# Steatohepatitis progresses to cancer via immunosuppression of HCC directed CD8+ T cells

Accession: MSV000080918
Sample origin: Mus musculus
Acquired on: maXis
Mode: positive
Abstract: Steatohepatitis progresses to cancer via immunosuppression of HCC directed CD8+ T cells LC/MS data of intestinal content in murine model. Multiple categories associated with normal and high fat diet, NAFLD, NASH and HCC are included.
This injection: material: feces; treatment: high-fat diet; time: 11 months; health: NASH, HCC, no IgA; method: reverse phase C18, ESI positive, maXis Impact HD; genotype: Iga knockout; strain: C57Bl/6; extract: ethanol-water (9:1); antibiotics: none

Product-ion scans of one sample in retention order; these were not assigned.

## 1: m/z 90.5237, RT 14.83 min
| m/z | rel. int. |
|---|---|
| 77.997 | 13 |
| 78.993 | 1 |
| 79.016 | 3 |
| 82.994 | 1 |
| 86.888 | 1 |
| 87.002 | 100 |
| 88.003 | 4 |
| 88.022 | 4 |
| 88.999 | 2 |
| 89.013 | 1 |

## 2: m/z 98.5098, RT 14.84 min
| m/z | rel. int. |
|---|---|
| 87.001 | 100 |
| 88.001 | 11 |
| 89.949 | 4 |
| 90.945 | 13 |
| 96.007 | 21 |
| 97.007 | 23 |

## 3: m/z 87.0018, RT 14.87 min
| m/z | rel. int. |
|---|---|
| 75.007 | 33 |
| 77.996 | 15 |
| 84.012 | 100 |
| 87.001 | 17 |

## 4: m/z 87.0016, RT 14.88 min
| m/z | rel. int. |
|---|---|
| 74.934 | 10 |
| 75.009 | 17 |
| 76.997 | 23 |
| 80.004 | 9 |
| 80.011 | 10 |
| 81.911 | 7 |
| 82.963 | 11 |
| 82.978 | 19 |
| 84.012 | 100 |
| 85.016 | 13 |
| 86.998 | 13 |

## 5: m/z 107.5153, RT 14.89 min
| m/z | rel. int. |
|---|---|
| 75.006 | 16 |
| 82.976 | 15 |
| 84.013 | 100 |
| 86.006 | 55 |
| 87.002 | 18 |
| 93.019 | 60 |
| 95.010 | 19 |
| 95.030 | 17 |
| 96.004 | 17 |
| 97.000 | 13 |
| 99.004 | 8 |
| 99.948 | 7 |
| 100.988 | 12 |
| 105.010 | 19 |

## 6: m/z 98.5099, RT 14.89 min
| m/z | rel. int. |
|---|---|
| 77.996 | 15 |
| 86.004 | 7 |
| 87.002 | 100 |
| 88.001 | 7 |
| 89.110 | 2 |
| 90.003 | 2 |
| 90.945 | 4 |
| 95.007 | 2 |
| 96.007 | 60 |
| 96.991 | 2 |
| 97.007 | 2 |

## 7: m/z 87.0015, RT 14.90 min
| m/z | rel. int. |
|---|---|
| 76.998 | 40 |
| 82.976 | 60 |
| 84.014 | 100 |

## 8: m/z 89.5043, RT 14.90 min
| m/z | rel. int. |
|---|---|
| 77.000 | 2 |
| 77.996 | 18 |
| 86.005 | 15 |
| 87.002 | 100 |

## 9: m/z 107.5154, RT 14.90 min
| m/z | rel. int. |
|---|---|
| 76.999 | 21 |
| 84.012 | 41 |
| 86.004 | 40 |
| 87.003 | 24 |
| 88.952 | 6 |
| 93.018 | 100 |
| 95.010 | 63 |
| 96.006 | 6 |
| 97.952 | 5 |
| 105.000 | 10 |

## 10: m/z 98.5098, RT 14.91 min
| m/z | rel. int. |
|---|---|
| 76.998 | 3 |
| 77.996 | 16 |
| 78.993 | 3 |
| 81.955 | 3 |
| 86.002 | 5 |
| 87.002 | 100 |
| 89.962 | 2 |
| 90.004 | 3 |
| 90.949 | 4 |
| 96.007 | 62 |
| 96.115 | 2 |
| 97.006 | 5 |

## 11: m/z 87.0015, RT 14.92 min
| m/z | rel. int. |
|---|---|
| 75.007 | 39 |
| 76.998 | 16 |
| 82.978 | 19 |
| 84.014 | 100 |
| 87.001 | 30 |

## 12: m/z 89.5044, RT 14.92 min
| m/z | rel. int. |
|---|---|
| 76.998 | 2 |
| 77.996 | 13 |
| 81.995 | 1 |
| 82.994 | 2 |
| 86.004 | 8 |
| 87.002 | 100 |
| 88.003 | 3 |

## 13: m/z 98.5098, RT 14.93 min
| m/z | rel. int. |
|---|---|
| 74.945 | 2 |
| 77.996 | 21 |
| 82.998 | 6 |
| 86.003 | 12 |
| 87.001 | 100 |
| 87.967 | 2 |
| 88.003 | 3 |
| 90.943 | 8 |
| 95.008 | 8 |
| 96.006 | 100 |
| 97.007 | 7 |

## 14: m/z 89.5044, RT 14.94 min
| m/z | rel. int. |
|---|---|
| 77.001 | 2 |
| 77.996 | 20 |
| 82.994 | 1 |
| 86.004 | 7 |
| 87.002 | 100 |
| 87.112 | 1 |

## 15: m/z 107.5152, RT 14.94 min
| m/z | rel. int. |
|---|---|
| 75.006 | 12 |
| 76.997 | 12 |
| 82.983 | 15 |
| 84.012 | 7 |
| 85.016 | 10 |
| 86.003 | 72 |
| 87.002 | 13 |
| 88.965 | 4 |
| 93.018 | 100 |
| 95.011 | 51 |
| 96.992 | 10 |
| 100.993 | 5 |
| 102.951 | 7 |
| 106.001 | 9 |

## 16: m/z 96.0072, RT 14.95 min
| m/z | rel. int. |
|---|---|
| 76.999 | 2 |
| 77.979 | 2 |
| 77.996 | 16 |
| 80.939 | 2 |
| 83.035 | 2 |
| 85.001 | 1 |
| 86.004 | 12 |
| 87.002 | 100 |
| 89.938 | 1 |
| 89.956 | 1 |
| 90.945 | 12 |
| 94.009 | 2 |
| 94.065 | 2 |
| 96.008 | 50 |

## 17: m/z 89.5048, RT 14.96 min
| m/z | rel. int. |
|---|---|
| 74.933 | 1 |
| 77.000 | 8 |
| 77.997 | 30 |
| 78.992 | 1 |
| 81.933 | 1 |
| 82.997 | 1 |
| 86.004 | 22 |
| 87.001 | 100 |

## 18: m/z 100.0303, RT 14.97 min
| m/z | rel. int. |
|---|---|
| 77.996 | 19 |
| 82.993 | 1 |
| 87.002 | 100 |
| 88.002 | 4 |
| 88.999 | 2 |
| 89.962 | 1 |
| 90.006 | 1 |
| 90.947 | 7 |
| 96.008 | 33 |
| 97.009 | 4 |
| 98.007 | 2 |
